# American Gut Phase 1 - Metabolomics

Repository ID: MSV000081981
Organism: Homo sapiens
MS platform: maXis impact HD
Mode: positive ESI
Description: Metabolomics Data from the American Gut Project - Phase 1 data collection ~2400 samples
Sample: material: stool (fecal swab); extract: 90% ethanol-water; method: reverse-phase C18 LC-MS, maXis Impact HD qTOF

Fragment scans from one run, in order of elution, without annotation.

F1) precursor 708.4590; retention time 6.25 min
m=507.2785 i=3
m=705.4251 i=3
m=705.9268 i=3
m=708.4592 i=100

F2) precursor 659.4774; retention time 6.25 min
m=89.0592 i=5
m=133.0858 i=6
m=177.1122 i=3
m=221.1392 i=1
m=227.2010 i=100
m=228.2047 i=17
m=229.2068 i=1
m=463.2523 i=3
m=641.4462 i=12
m=642.4521 i=4
m=659.4763 i=21

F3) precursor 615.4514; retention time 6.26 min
m=89.0596 i=5
m=133.0865 i=5
m=177.1125 i=3
m=227.2011 i=100
m=228.2043 i=16
m=229.2071 i=2
m=419.2247 i=2
m=597.4214 i=13
m=598.4249 i=4
m=615.4513 i=13

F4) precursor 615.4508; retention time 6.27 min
m=89.0595 i=5
m=133.0855 i=6
m=177.1125 i=4
m=221.1385 i=1
m=227.2009 i=100
m=228.2047 i=16
m=229.2069 i=1
m=271.2289 i=1
m=359.2805 i=1
m=419.2256 i=2
m=553.3946 i=1
m=597.4214 i=21
m=598.4231 i=7
m=599.4282 i=1
m=615.4509 i=22

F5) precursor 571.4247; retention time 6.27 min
m=89.0594 i=3
m=133.0854 i=4
m=177.1126 i=2
m=221.1390 i=1
m=227.2008 i=100
m=228.2047 i=16
m=229.2061 i=2
m=375.2006 i=1
m=553.3957 i=17
m=554.4009 i=6
m=571.4243 i=9

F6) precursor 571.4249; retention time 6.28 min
m=89.0593 i=3
m=133.0859 i=4
m=177.1122 i=2
m=227.2010 i=100
m=228.2041 i=15
m=229.2067 i=2
m=359.2784 i=1
m=375.2001 i=1
m=553.3954 i=16
m=554.3981 i=5
m=555.4056 i=1
m=571.4249 i=9

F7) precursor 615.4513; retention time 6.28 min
m=89.0590 i=7
m=133.0857 i=6
m=177.1122 i=3
m=227.2010 i=100
m=228.2043 i=19
m=229.2067 i=2
m=359.2784 i=1
m=419.2261 i=2
m=553.3940 i=1
m=597.4206 i=14
m=598.4224 i=5
m=599.4285 i=1
m=615.4508 i=16

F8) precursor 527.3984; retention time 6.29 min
m=89.0600 i=3
m=133.0856 i=4
m=177.1130 i=2
m=227.2008 i=100
m=228.2043 i=15
m=229.2073 i=1
m=331.1726 i=1
m=509.3679 i=15
m=510.3735 i=4
m=511.3781 i=1
m=527.3997 i=5

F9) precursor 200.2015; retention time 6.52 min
m=79.0565 i=5
m=83.0870 i=6
m=84.0826 i=12
m=114.9698 i=4
m=115.0556 i=6
m=125.1336 i=8
m=128.9498 i=4
m=130.9612 i=5
m=135.0786 i=5
m=148.9788 i=5
m=156.9852 i=11
m=160.9893 i=5
m=171.0801 i=4
m=177.9499 i=5
m=182.1221 i=6
m=182.1893 i=10
m=182.9575 i=8
m=200.2025 i=100

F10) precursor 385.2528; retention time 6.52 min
m=98.0952 i=6
m=113.0929 i=5
m=122.1029 i=8
m=123.1233 i=11
m=141.0728 i=4
m=143.0857 i=6
m=147.1171 i=7
m=149.1304 i=8
m=151.1493 i=4
m=193.1558 i=5
m=205.1981 i=14
m=206.1949 i=4
m=206.9575 i=5
m=215.0933 i=5
m=226.0933 i=5
m=226.9950 i=4
m=234.2289 i=4
m=237.1124 i=5
m=241.0203 i=7
m=243.0115 i=4
m=266.2130 i=7
m=279.2221 i=5
m=323.2607 i=4
m=335.2526 i=9
m=341.2553 i=8
m=353.8693 i=6
m=366.3086 i=6
m=383.1407 i=4
m=383.2328 i=6
m=385.2568 i=100

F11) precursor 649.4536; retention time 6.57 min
m=89.0583 i=4
m=133.0860 i=3
m=144.0731 i=3
m=157.0806 i=3
m=177.1153 i=3
m=203.0936 i=3
m=205.0236 i=4
m=209.1154 i=3
m=271.2408 i=3
m=275.2387 i=3
m=328.2098 i=4
m=350.2163 i=3
m=351.0163 i=3
m=356.2050 i=3
m=374.2857 i=3
m=413.1667 i=4
m=471.2370 i=5
m=473.2862 i=3
m=473.3352 i=3
m=496.2785 i=3
m=509.2982 i=4
m=531.2941 i=6
m=532.3009 i=4
m=548.8908 i=3
m=550.3404 i=4
m=591.3135 i=10
m=592.3221 i=4
m=631.4209 i=3
m=642.9099 i=3
m=646.5009 i=6
m=647.0602 i=3
m=647.0934 i=3
m=647.2108 i=4
m=647.3452 i=6
m=647.4449 i=5
m=649.4543 i=100

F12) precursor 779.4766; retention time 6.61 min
m=93.0713 i=2
m=133.0835 i=3
m=161.1337 i=2
m=162.1311 i=2
m=180.1520 i=2
m=212.0033 i=2
m=227.1980 i=2
m=228.2081 i=3
m=259.1428 i=2
m=278.1160 i=2
m=285.2195 i=3
m=291.1238 i=2
m=337.0000 i=2
m=341.1135 i=2
m=341.1790 i=2
m=386.2668 i=2
m=400.8248 i=2
m=416.9770 i=2
m=484.3056 i=2
m=499.6509 i=2
m=543.3572 i=2
m=545.3510 i=2
m=642.9173 i=2
m=665.3873 i=2
m=723.3820 i=3
m=723.5032 i=2
m=733.8522 i=2
m=734.4604 i=2
m=760.4267 i=2
m=775.5089 i=4
m=775.7684 i=2
m=776.5198 i=4
m=777.2233 i=2
m=777.4684 i=5
m=777.4940 i=5
m=779.4753 i=100

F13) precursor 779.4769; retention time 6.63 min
m=89.0597 i=2
m=131.0720 i=3
m=148.1208 i=3
m=177.1136 i=3
m=191.1120 i=2
m=196.1225 i=2
m=213.1644 i=3
m=221.0962 i=3
m=227.2027 i=7
m=228.2062 i=6
m=267.2132 i=2
m=289.0826 i=3
m=297.2061 i=3
m=331.2620 i=2
m=351.2962 i=2
m=361.2519 i=2
m=410.7196 i=3
m=481.3295 i=3
m=541.3512 i=3
m=554.2878 i=2
m=579.4636 i=3
m=601.3179 i=2
m=663.3749 i=3
m=721.3776 i=3
m=723.3900 i=3
m=728.5653 i=3
m=757.6426 i=2
m=763.9905 i=3
m=775.4833 i=3
m=775.5199 i=5
m=776.4371 i=3
m=776.4791 i=4
m=776.9862 i=2
m=777.3677 i=3
m=777.4838 i=6
m=779.4785 i=100

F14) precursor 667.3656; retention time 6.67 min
m=133.0859 i=4
m=149.1288 i=3
m=158.1085 i=3
m=189.1641 i=4
m=207.7904 i=3
m=227.2018 i=63
m=228.1685 i=4
m=228.2106 i=3
m=229.2010 i=3
m=236.0667 i=3
m=276.1562 i=3
m=298.1766 i=3
m=306.1534 i=3
m=309.1862 i=4
m=325.2747 i=10
m=359.2740 i=4
m=368.2646 i=3
m=371.3163 i=3
m=425.2908 i=3
m=427.2826 i=5
m=428.2805 i=3
m=485.3251 i=3
m=486.1917 i=3
m=487.2959 i=8
m=488.3075 i=4
m=547.3264 i=9
m=548.3424 i=5
m=553.3428 i=4
m=605.3655 i=6
m=607.3480 i=23
m=608.3683 i=6
m=655.3696 i=3
m=663.6164 i=3
m=664.4443 i=7
m=665.3896 i=17
m=667.3664 i=100

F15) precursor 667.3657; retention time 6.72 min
m=95.0863 i=4
m=105.0659 i=3
m=111.0877 i=4
m=133.0883 i=5
m=158.9046 i=3
m=161.1193 i=3
m=163.1145 i=3
m=177.1063 i=4
m=199.1397 i=3
m=227.1989 i=6
m=247.2045 i=3
m=283.2635 i=3
m=307.2662 i=7
m=308.2544 i=3
m=325.2750 i=8
m=326.2787 i=3
m=425.9149 i=3
m=427.2836 i=5
m=428.3505 i=3
m=430.2607 i=3
m=485.3282 i=4
m=487.3094 i=7
m=488.3096 i=3
m=545.3440 i=3
m=547.3259 i=9
m=605.3684 i=5
m=607.2877 i=3
m=607.3546 i=18
m=608.3654 i=4
m=609.3985 i=4
m=633.4563 i=3
m=663.4535 i=5
m=664.3692 i=5
m=664.4814 i=9
m=665.3819 i=16
m=667.3666 i=100

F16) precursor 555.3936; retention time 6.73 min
m=87.0465 i=2
m=97.1014 i=2
m=119.0829 i=3
m=131.0840 i=1
m=133.0860 i=5
m=177.1141 i=1
m=183.1784 i=1
m=190.1447 i=1
m=210.1158 i=1
m=227.2009 i=100
m=228.1716 i=1
m=228.2035 i=13
m=229.2050 i=3
m=231.2116 i=2
m=253.2168 i=1
m=254.1484 i=1
m=255.2348 i=6
m=257.2249 i=2
m=293.2131 i=1
m=300.0484 i=1
m=359.2767 i=2
m=373.2768 i=1
m=379.2814 i=1
m=433.2933 i=2
m=437.1920 i=1
m=439.2546 i=1
m=493.2788 i=1
m=494.2827 i=1
m=509.3698 i=4
m=513.3499 i=2
m=531.3474 i=2
m=537.3620 i=2
m=544.3956 i=1
m=553.3361 i=10
m=553.4231 i=1
m=555.3943 i=11

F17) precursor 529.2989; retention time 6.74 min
m=81.0315 i=2
m=85.1010 i=4
m=90.0667 i=2
m=102.0659 i=4
m=127.1103 i=2
m=148.1221 i=2
m=149.1344 i=2
m=161.0116 i=2
m=166.0764 i=2
m=177.1133 i=7
m=199.1341 i=2
m=229.2081 i=2
m=255.2324 i=17
m=255.9424 i=2
m=259.1328 i=3
m=265.1689 i=2
m=289.1338 i=2
m=303.1101 i=4
m=303.1375 i=2
m=315.2936 i=2
m=399.2773 i=2
m=417.7438 i=2
m=457.2789 i=9
m=458.2824 i=5
m=469.2529 i=2
m=509.4048 i=6
m=510.4110 i=3
m=511.3952 i=2
m=519.8727 i=2
m=520.3727 i=2
m=526.3519 i=3
m=526.4345 i=6
m=527.3147 i=2
m=527.4254 i=2
m=527.4569 i=2
m=529.2996 i=100

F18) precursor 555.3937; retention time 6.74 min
m=89.0542 i=1
m=119.0846 i=2
m=133.0847 i=3
m=149.1351 i=2
m=196.0565 i=1
m=227.2012 i=100
m=228.2041 i=15
m=229.2063 i=2
m=255.2301 i=4
m=256.2350 i=2
m=257.2265 i=2
m=293.1624 i=1
m=327.1954 i=2
m=447.8597 i=2
m=481.9282 i=1
m=509.3623 i=4
m=510.3851 i=2
m=513.3370 i=1
m=552.3093 i=1
m=552.3493 i=3
m=553.2864 i=4
m=553.3359 i=4
m=553.4611 i=1
m=553.6417 i=1
m=553.8615 i=1
m=555.3943 i=12

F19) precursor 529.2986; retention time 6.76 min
m=87.0435 i=2
m=89.0629 i=5
m=107.0679 i=2
m=117.0526 i=2
m=126.0997 i=3
m=200.0898 i=3
m=201.1089 i=2
m=227.1990 i=3
m=255.2316 i=16
m=275.1330 i=2
m=285.1262 i=2
m=327.2026 i=5
m=330.1824 i=2
m=333.3492 i=3
m=337.7407 i=2
m=371.1241 i=2
m=399.2785 i=3
m=409.2908 i=2
m=414.7562 i=2
m=415.2576 i=2
m=455.2488 i=2
m=457.2782 i=12
m=458.2793 i=3
m=486.8712 i=2
m=498.1124 i=2
m=509.3991 i=4
m=520.3730 i=2
m=525.8548 i=8
m=526.3529 i=5
m=526.4380 i=2
m=526.6406 i=2
m=527.4635 i=6
m=529.2980 i=100

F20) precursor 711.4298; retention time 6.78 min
m=87.0460 i=2
m=89.0597 i=2
m=133.0932 i=3
m=141.0730 i=2
m=155.0662 i=2
m=174.1424 i=2
m=180.1417 i=2
m=199.0551 i=3
m=204.1400 i=2
m=205.2541 i=3
m=255.2395 i=3
m=271.1617 i=3
m=272.1712 i=2
m=287.1115 i=2
m=288.1096 i=2
m=303.2293 i=2
m=359.1643 i=4
m=369.2834 i=3
m=415.3153 i=2
m=525.0108 i=2
m=534.1149 i=2
m=535.3911 i=2
m=625.3176 i=2
m=626.3385 i=3
m=634.1291 i=2
m=649.3902 i=4
m=655.3943 i=2
m=661.5471 i=2
m=707.3672 i=2
m=707.4847 i=7
m=708.3480 i=2
m=708.4100 i=2
m=708.4644 i=8
m=709.4125 i=2
m=709.4877 i=2
m=711.4326 i=100

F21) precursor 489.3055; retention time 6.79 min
m=89.0579 i=3
m=98.1084 i=3
m=119.0864 i=2
m=137.1297 i=4
m=138.1305 i=3
m=146.1059 i=3
m=161.1319 i=2
m=166.0927 i=7
m=188.1096 i=3
m=212.2180 i=3
m=227.1982 i=17
m=233.2279 i=4
m=255.1456 i=3
m=255.2304 i=50
m=256.2343 i=8
m=290.0976 i=3
m=306.2372 i=2
m=315.2128 i=2
m=360.2885 i=2
m=387.3057 i=2
m=413.2517 i=3
m=414.2591 i=3
m=478.8120 i=2
m=486.2791 i=20
m=487.2758 i=7
m=487.3593 i=52
m=489.3051 i=100

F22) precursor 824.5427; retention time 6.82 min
m=255.2326 i=2
m=256.2363 i=1
m=595.3265 i=2
m=820.6001 i=1
m=824.5438 i=100

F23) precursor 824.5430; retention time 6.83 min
m=255.2282 i=3
m=256.2339 i=1
m=257.2390 i=2
m=595.3268 i=2
m=820.5931 i=2
m=824.5437 i=100

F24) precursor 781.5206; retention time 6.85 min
m=551.3037 i=1
m=779.5133 i=100
m=781.5185 i=12

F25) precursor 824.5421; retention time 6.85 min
m=255.2305 i=2
m=256.2378 i=1
m=595.3411 i=2
m=705.7669 i=1
m=736.4977 i=2
m=820.5895 i=1
m=824.5435 i=100

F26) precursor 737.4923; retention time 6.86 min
m=507.2791 i=1
m=735.4868 i=100
m=737.4940 i=11

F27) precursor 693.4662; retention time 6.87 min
m=463.2509 i=1
m=691.4608 i=100
m=693.4662 i=11

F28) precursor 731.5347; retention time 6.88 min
m=89.0589 i=6
m=117.0918 i=2
m=133.0862 i=5
m=177.1117 i=2
m=253.2193 i=1
m=255.2320 i=100
m=256.2351 i=19
m=257.2370 i=3
m=299.2563 i=2
m=507.2821 i=2
m=671.4001 i=1
m=713.5035 i=9
m=714.5070 i=2
m=731.5337 i=23

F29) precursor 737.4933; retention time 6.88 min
m=735.3597 i=1
m=735.4867 i=100
m=737.4907 i=12

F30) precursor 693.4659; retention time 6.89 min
m=463.2507 i=1
m=691.4605 i=100
m=693.4675 i=11
